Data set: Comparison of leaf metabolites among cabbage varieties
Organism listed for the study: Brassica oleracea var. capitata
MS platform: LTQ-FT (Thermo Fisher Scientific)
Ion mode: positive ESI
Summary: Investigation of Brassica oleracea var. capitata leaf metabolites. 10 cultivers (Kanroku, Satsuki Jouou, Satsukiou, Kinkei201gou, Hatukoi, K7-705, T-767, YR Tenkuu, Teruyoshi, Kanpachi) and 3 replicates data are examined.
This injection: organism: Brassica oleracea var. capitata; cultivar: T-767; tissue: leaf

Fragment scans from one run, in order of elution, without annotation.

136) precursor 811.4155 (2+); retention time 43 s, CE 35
Short	1221.585, 1165.586, 1065.543, 722.653, 666.173
Medium	1164.519, 788.100, 737.420
Tall	736.604, 680.152

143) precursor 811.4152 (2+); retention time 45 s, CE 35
Short	1164.543, 793.609, 679.805
Medium	1165.546, 788.544, 737.531, 722.826, 680.448, 666.154
Tall	736.662

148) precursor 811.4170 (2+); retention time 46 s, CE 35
Short	1165.602, 1164.534, 1065.431, 722.722, 680.945, 666.151
Medium	788.102, 737.465, 680.146
Tall	736.600

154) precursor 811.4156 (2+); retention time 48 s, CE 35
Short	1165.597, 1065.458, 788.632, 787.772, 722.715, 666.174
Medium	1164.532, 737.473
Tall	736.654, 680.179

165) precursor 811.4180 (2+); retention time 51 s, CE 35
Short	1165.545, 1164.526, 793.986, 681.025, 666.505
Medium	788.207, 722.775
Tall	737.010, 736.365, 680.158

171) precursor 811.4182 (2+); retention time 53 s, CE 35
Short	1165.583, 1065.531, 737.477, 722.623, 666.558
Medium	1164.515, 788.134, 680.558, 679.924
Tall	736.631

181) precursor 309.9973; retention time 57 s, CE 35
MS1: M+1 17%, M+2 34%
Short	247.051, 245.212, 209.090, 208.113, 202.095
Medium	267.936, 244.016, 204.002
Tall	281.971, 246.048

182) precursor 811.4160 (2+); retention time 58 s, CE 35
Short	1165.554, 1164.598, 787.804, 723.015, 666.140
Medium	788.561, 737.443, 680.509, 679.851
Tall	736.673

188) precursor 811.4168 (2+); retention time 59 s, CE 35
Short	1165.543, 788.628, 787.840, 722.653, 680.985, 666.099
Medium	1164.554, 737.459, 680.069
Tall	736.603

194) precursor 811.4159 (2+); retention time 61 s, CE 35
Short	1165.619, 1164.533, 1065.498, 788.551, 722.649, 666.087
Medium	737.527, 680.506, 679.841
Tall	736.618

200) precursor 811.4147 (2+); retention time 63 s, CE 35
Short	1165.544, 793.234, 666.049
Medium	1164.558, 788.054, 722.623, 681.000
Tall	736.989, 736.366, 680.096

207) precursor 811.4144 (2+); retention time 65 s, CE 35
Short	1165.590, 793.207, 737.465, 722.687, 666.132
Medium	1164.565, 788.136, 680.608, 679.852
Tall	736.627

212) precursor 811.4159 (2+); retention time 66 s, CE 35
Short	793.690, 666.154
Medium	1165.558, 1164.511, 788.280, 722.789, 680.969
Tall	737.120, 736.460, 680.215

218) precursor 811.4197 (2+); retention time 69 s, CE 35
Short	1165.558, 1164.642, 793.717, 788.538, 722.775, 680.990, 666.151
Medium	737.481, 680.122
Tall	736.637

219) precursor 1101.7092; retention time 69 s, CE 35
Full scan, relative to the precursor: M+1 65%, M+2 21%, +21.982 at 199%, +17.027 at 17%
Short	970.546, 892.345, 891.277, 607.339, 486.293
Medium	1083.566, 1043.409, 647.216, 485.272
Tall	665.268

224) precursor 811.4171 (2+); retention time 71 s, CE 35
Short	1065.539, 722.768, 666.155
Medium	1165.606, 1164.559, 788.224, 736.315, 680.472, 679.745
Tall	737.041

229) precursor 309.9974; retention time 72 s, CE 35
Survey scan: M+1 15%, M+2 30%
Short	247.133, 245.202, 209.131, 208.108, 201.952
Medium	246.068, 244.026, 204.062
Tall	281.991, 267.968

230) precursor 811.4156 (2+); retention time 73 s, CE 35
Short	793.604, 680.950, 666.536
Medium	1165.606, 1164.520, 788.179, 722.681
Tall	737.007, 736.321, 680.102

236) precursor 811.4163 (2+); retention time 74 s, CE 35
Short	1221.630, 1165.609, 793.308, 680.984
Medium	1164.583, 788.090, 722.658
Tall	737.040, 736.396, 680.116

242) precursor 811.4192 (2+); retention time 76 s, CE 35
Short	1164.593, 1066.484, 722.708, 666.604
Medium	1165.608, 788.195, 736.269, 680.905
Tall	736.970, 680.069

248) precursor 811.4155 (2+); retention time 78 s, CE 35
Short	1165.585, 1164.518, 793.189, 722.681, 681.014, 666.050
Medium	788.202, 737.473, 680.094
Tall	736.643

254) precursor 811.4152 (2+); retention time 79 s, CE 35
Short	1222.593, 1165.555, 1164.534, 793.487, 788.339, 666.257
Medium	737.478, 722.775
Tall	736.775, 680.365

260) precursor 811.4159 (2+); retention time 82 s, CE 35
Short	1165.520, 1164.491, 680.829, 666.244
Medium	793.772, 788.707, 737.522, 723.026, 680.198
Tall	736.808

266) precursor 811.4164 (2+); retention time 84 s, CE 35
Short	1164.536, 1065.506, 722.739, 666.227
Medium	1165.548, 788.497, 737.562, 680.477, 679.812
Tall	736.746

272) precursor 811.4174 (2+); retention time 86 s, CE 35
Short	1222.582, 1165.599, 681.034, 666.511
Medium	1164.560, 788.182, 722.673
Tall	737.010, 736.267, 680.176

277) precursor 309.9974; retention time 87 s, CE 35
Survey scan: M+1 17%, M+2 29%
Short	247.171, 245.015, 209.153, 202.083, 177.118
Medium	244.033, 204.042
Tall	281.991, 267.989, 246.040

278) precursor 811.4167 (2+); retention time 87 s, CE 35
Short	1164.582, 793.659, 679.813
Medium	1165.593, 788.265, 737.455, 722.712, 666.215
Tall	736.774, 680.460

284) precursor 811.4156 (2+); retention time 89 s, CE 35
Short	1065.500, 723.074, 680.937
Medium	1165.566, 1164.578, 788.112, 666.100
Tall	737.029, 736.304, 680.062

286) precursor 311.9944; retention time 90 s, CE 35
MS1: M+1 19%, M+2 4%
Short	283.192, 247.079, 210.079, 206.050, 177.056
Medium	248.079, 204.024
Tall	284.045, 269.992, 246.061

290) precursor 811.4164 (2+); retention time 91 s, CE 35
Short	1165.550, 1164.517, 793.767, 722.671, 681.019, 666.187
Medium	788.183, 737.500, 680.141
Tall	736.663

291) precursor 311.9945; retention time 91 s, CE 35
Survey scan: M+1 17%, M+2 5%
Short	210.078, 206.049, 177.032
Medium	283.035, 248.140, 247.087, 203.954
Tall	283.982, 269.989, 245.994

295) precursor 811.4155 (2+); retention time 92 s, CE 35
Short	1165.597, 1065.471, 680.982, 666.043
Medium	1164.545, 788.204, 722.680
Tall	737.007, 736.335, 680.098

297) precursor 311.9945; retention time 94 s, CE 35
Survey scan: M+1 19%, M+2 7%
Short	283.014, 249.170, 247.084, 210.062, 206.080
Medium	248.089, 203.878
Tall	283.976, 269.959, 246.091

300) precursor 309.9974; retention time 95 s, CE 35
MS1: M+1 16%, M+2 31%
Short	247.170, 245.123, 209.078, 202.082, 177.087
Medium	244.058, 203.999
Tall	281.973, 267.870, 246.061

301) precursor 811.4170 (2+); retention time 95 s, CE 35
Short	1164.576, 793.441, 723.063, 680.981, 666.124
Medium	1165.575, 788.225, 737.486, 680.129
Tall	736.691

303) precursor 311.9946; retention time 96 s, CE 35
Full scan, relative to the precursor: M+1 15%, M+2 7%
Short	283.148, 247.082, 211.123, 210.094, 206.058
Medium	248.144, 204.020
Tall	283.992, 270.058, 246.006

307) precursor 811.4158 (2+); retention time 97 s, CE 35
Short	1164.601, 1065.465, 722.778, 666.580
Medium	1165.594, 788.223, 737.524, 680.981, 680.118
Tall	736.687

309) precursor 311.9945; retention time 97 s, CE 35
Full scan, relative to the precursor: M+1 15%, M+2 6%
Short	245.080, 205.985, 176.994
Medium	283.208, 248.077, 247.095, 204.038
Tall	284.006, 269.938, 246.053

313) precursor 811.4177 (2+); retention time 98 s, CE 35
Short	793.109
Medium	1165.582, 1164.545, 788.133, 722.635, 681.001, 665.831
Tall	736.994, 736.311, 680.054

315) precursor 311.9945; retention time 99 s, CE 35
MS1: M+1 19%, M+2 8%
Short	245.216, 210.131, 206.084
Medium	283.005, 270.026, 248.076, 247.077, 204.057
Tall	284.008, 246.064

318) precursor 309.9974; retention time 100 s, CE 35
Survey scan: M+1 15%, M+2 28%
Short	247.146, 209.122, 208.144, 202.050, 177.025
Medium	244.061, 204.102
Tall	282.108, 267.920, 246.017

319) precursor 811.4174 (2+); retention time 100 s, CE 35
Short	1222.555, 1164.568, 722.720
Medium	1165.568, 788.294, 736.363, 680.964, 666.282
Tall	737.013, 680.187

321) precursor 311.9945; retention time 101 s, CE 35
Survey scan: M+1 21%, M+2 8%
Short	210.198, 206.013, 177.079
Medium	283.070, 248.078, 247.120, 204.110
Tall	284.009, 269.986, 245.962

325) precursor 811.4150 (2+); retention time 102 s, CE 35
Short	1165.552, 1164.617, 788.983, 722.875, 680.858, 666.101
Medium	788.301, 737.469, 680.242
Tall	736.717

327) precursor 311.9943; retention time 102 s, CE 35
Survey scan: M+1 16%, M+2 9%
Short	283.110, 247.126, 210.153, 206.008, 177.022
Medium	248.155, 204.081
Tall	284.030, 269.819, 246.026

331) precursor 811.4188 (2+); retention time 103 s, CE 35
Short	1066.656, 793.923, 788.247, 681.119, 666.327
Medium	1165.536, 737.470, 722.976, 680.277
Tall	736.776

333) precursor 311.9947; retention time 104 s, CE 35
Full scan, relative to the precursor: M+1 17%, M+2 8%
Short	283.127, 247.070, 210.193, 205.988, 177.061
Medium	270.026, 248.015, 203.965
Tall	284.013, 246.015

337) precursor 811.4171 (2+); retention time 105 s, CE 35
Short	1165.539, 1164.574, 793.359, 722.605, 680.983, 666.090
Medium	788.181, 737.478, 680.096
Tall	736.634

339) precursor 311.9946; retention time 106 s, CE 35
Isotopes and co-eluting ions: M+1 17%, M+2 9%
Short	269.207, 211.152, 206.026
Medium	283.206, 248.026, 247.092, 203.968
Tall	284.056, 270.038, 246.099

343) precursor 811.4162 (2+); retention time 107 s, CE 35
Short	1165.560, 1065.547, 723.093, 681.001, 666.120
Medium	1164.567, 788.153, 737.445
Tall	736.611, 680.113

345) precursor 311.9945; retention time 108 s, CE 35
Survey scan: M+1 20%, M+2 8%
Short	283.031, 247.042, 211.175, 210.119, 206.097
Medium	248.023, 204.003
Tall	284.043, 269.949, 246.073

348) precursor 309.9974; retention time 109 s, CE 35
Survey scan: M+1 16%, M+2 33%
Short	247.115, 245.169, 209.045, 202.030, 177.123
Medium	244.072, 203.936
Tall	281.983, 267.917, 246.063

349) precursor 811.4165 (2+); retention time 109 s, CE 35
Short	1222.646, 1165.554, 666.592
Medium	1164.573, 788.228, 736.335, 722.746, 681.017
Tall	737.009, 680.144

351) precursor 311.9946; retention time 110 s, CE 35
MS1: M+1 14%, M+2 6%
Short	283.032, 247.079, 211.197, 210.094, 206.021
Medium	269.974, 248.102, 203.966
Tall	283.983, 246.054

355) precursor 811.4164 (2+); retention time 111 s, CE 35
Short	1221.597, 1165.558, 1164.608, 793.249, 788.557, 787.902, 666.085
Medium	737.448
Tall	736.584, 680.100

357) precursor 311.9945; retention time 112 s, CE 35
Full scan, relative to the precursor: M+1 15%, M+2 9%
Short	269.097, 245.170, 206.071
Medium	283.108, 248.082, 247.170, 203.991
Tall	283.997, 269.985, 246.121

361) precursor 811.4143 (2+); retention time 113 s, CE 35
Short	1165.596, 788.644, 787.990, 723.103, 666.120
Medium	1164.558, 737.478, 680.464, 679.796
Tall	736.676

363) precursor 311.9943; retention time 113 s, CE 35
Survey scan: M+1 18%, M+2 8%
Short	283.128, 247.111, 211.155, 206.064, 176.931
Medium	248.048, 204.006
Tall	284.034, 269.907, 246.039

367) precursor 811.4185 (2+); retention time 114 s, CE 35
Short	793.220, 666.584, 665.827
Medium	1165.626, 1164.565, 788.143, 722.713
Tall	737.045, 736.389, 680.106

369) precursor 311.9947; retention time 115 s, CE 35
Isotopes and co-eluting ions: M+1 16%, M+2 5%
Short	247.115, 211.172, 210.107, 206.055, 177.020
Medium	269.951, 248.038, 204.016
Tall	283.975, 246.045

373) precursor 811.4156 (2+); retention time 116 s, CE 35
Short	1165.575, 1164.539, 1065.413, 722.661, 665.835
Medium	788.138, 737.438, 680.507, 679.774
Tall	736.593

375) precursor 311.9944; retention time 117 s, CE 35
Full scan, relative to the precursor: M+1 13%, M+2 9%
Short	283.170, 211.165, 205.982, 177.066
Medium	248.070, 247.082, 204.049
Tall	284.019, 269.979, 246.059

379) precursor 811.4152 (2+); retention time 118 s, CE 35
Short	801.844, 788.560, 681.018
Medium	1165.567, 1164.558, 722.691, 680.143, 666.078
Tall	737.022, 736.332

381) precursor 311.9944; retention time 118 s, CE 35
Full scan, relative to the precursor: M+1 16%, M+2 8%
Short	269.186, 211.160, 205.987
Medium	283.128, 248.091, 247.089, 203.984
Tall	283.995, 269.959, 246.065

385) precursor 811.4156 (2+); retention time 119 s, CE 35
Short	1066.629, 789.020, 722.827, 666.272
Medium	1165.510, 788.312, 736.531, 681.068
Tall	737.230, 680.205

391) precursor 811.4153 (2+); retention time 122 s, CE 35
Short	1165.586, 1164.551, 793.252, 788.237, 722.731, 680.976, 666.206
Medium	737.540, 680.148
Tall	736.731

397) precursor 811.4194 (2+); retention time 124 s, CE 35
Short	1222.580, 1164.557, 1066.558, 722.821
Medium	1165.603, 788.500, 737.499, 666.275
Tall	736.732, 680.340

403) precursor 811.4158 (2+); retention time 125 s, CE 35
Short	1165.568, 1164.583, 1065.536, 737.532, 722.744, 680.969, 666.552
Medium	788.174, 680.110
Tall	736.625

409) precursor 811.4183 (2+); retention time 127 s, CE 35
Short	1221.607, 1165.559, 1065.541, 737.488, 722.690, 666.583
Medium	1164.555, 788.145
Tall	736.567, 680.117

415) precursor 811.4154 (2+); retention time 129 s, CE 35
Short	1165.576, 788.532, 787.915, 737.508, 722.672, 666.487
Medium	1164.559, 680.499, 679.853
Tall	736.587

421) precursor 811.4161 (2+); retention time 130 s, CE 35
Short	1222.614, 1164.517, 722.774, 680.974, 666.507
Medium	1165.590, 788.291, 737.458, 680.204
Tall	736.716

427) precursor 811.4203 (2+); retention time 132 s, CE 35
Short	1222.600, 1164.517, 793.634, 666.182
Medium	1165.505, 788.386, 737.498, 722.872
Tall	736.710, 680.303

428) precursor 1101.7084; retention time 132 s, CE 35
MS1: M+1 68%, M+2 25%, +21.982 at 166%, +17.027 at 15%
Short	892.531, 891.470, 664.732, 607.340, 486.307
Medium	1083.622, 1043.391, 647.376, 485.317
Tall	665.350

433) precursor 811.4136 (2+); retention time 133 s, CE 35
Short	1066.561, 793.774, 788.233, 722.798
Medium	1165.554, 737.497, 681.059, 666.322
Tall	736.757, 680.234

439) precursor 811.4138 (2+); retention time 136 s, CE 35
Short	793.270, 727.949, 681.018
Medium	1165.573, 1164.548, 788.176, 722.673
Tall	737.049, 736.307, 680.094

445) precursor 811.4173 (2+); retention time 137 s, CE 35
Short	793.144
Medium	1165.608, 1164.584, 788.201, 722.649, 679.868, 666.141
Tall	737.054, 736.335, 680.639

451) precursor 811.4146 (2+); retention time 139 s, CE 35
Short	1065.523, 666.489
Medium	1165.571, 1164.592, 788.139, 722.654, 680.974
Tall	736.990, 736.375, 680.132

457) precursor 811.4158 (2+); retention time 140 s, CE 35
Short	1164.585, 793.770, 788.249, 680.879, 666.185
Medium	1165.572, 737.593, 722.946
Tall	736.726, 680.225

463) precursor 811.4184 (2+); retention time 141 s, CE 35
Short	1222.587, 1164.564, 681.046
Medium	1165.609, 788.457, 722.748, 666.221
Tall	737.065, 736.464, 680.209

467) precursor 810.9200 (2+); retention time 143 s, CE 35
Short	793.294, 666.495
Medium	1165.615, 1164.552, 787.946, 722.579, 665.781
Tall	737.029, 736.350, 680.134

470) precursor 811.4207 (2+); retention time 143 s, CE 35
Short	1222.644, 1164.581, 723.092, 666.185
Medium	1165.591, 788.557, 737.434, 680.513, 679.904
Tall	736.671

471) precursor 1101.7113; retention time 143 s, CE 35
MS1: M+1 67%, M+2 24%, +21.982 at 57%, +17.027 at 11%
Short	970.441, 892.394, 891.393, 607.419, 486.268
Medium	1083.614, 1043.417, 647.291, 485.285
Tall	665.284

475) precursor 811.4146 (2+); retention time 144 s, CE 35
Short	1165.588, 1164.537, 1065.568, 722.614, 681.049
Medium	788.224, 737.406, 666.303
Tall	736.671, 680.185

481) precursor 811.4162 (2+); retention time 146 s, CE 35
Short	793.940
Medium	1165.533, 1164.498, 788.243, 722.694, 681.017, 666.080
Tall	737.104, 736.420, 680.175

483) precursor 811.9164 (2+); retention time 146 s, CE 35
Short	793.739, 789.058, 666.237
Medium	1165.565, 788.339, 737.526, 722.878, 680.628, 680.024
Tall	736.812

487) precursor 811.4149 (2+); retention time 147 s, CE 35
Short	1165.482, 1164.571, 789.135, 723.219, 681.033, 666.300
Medium	788.204, 737.532, 680.221
Tall	736.723

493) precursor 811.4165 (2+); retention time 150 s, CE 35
Short	1165.604, 793.591, 723.003, 666.499
Medium	1164.557, 788.137, 737.452, 680.550, 679.862
Tall	736.596

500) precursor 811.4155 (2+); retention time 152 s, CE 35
Short	1165.608, 1164.563, 788.628, 787.979, 722.698, 666.168
Medium	737.492, 680.454, 679.827
Tall	736.607

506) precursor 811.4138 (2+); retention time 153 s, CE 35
Short	1221.537, 1065.488
Medium	1165.558, 1164.507, 788.098, 722.700, 666.153
Tall	737.028, 736.295, 680.116

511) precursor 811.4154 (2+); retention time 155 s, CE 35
Short	1222.732, 1164.572, 789.145, 788.225, 737.904, 722.841, 666.179
Medium	1165.543, 680.299
Tall	736.958

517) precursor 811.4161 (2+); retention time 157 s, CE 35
Short	1165.584, 1164.593, 793.278, 680.958
Medium	788.213, 736.352, 722.646, 666.204
Tall	737.028, 680.166

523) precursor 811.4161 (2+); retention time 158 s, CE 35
Short	787.836, 680.870
Medium	1165.598, 1164.583, 788.522, 722.626, 666.131
Tall	737.026, 736.319, 680.075

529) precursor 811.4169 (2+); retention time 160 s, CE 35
Short	1165.615, 1164.606, 788.987, 723.000, 666.485
Medium	788.207, 737.474, 680.503, 679.842
Tall	736.657

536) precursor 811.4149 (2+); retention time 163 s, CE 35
Short	680.915
Medium	1165.601, 1164.543, 788.562, 787.882, 722.683, 666.114
Tall	737.001, 736.296, 680.077

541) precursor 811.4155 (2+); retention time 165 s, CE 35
Short	1164.523, 793.940, 722.815, 679.839
Medium	1165.597, 788.546, 736.303, 680.484, 666.141
Tall	737.008

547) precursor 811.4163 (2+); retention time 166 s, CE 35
Short	1164.639, 1066.593, 723.147
Medium	1165.616, 788.383, 737.476, 680.921, 666.238
Tall	736.714, 680.258

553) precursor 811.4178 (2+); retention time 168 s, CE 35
Short	1222.578, 1066.515, 680.847, 666.150
Medium	1165.641, 788.523, 737.575, 722.819, 680.174
Tall	736.810

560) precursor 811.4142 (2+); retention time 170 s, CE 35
Short	1165.580, 788.571, 787.816, 722.613, 666.088
Medium	1164.551, 737.440, 680.533, 679.842
Tall	736.638

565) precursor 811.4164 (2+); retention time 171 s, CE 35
Medium	1165.593, 1164.574, 788.713, 737.646, 722.669, 679.862, 666.109
Tall	736.915, 736.315, 680.531

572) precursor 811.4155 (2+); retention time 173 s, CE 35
Short	793.227
Medium	1165.582, 1164.578, 788.573, 722.621, 681.019, 666.492
Tall	737.022, 736.314, 680.134
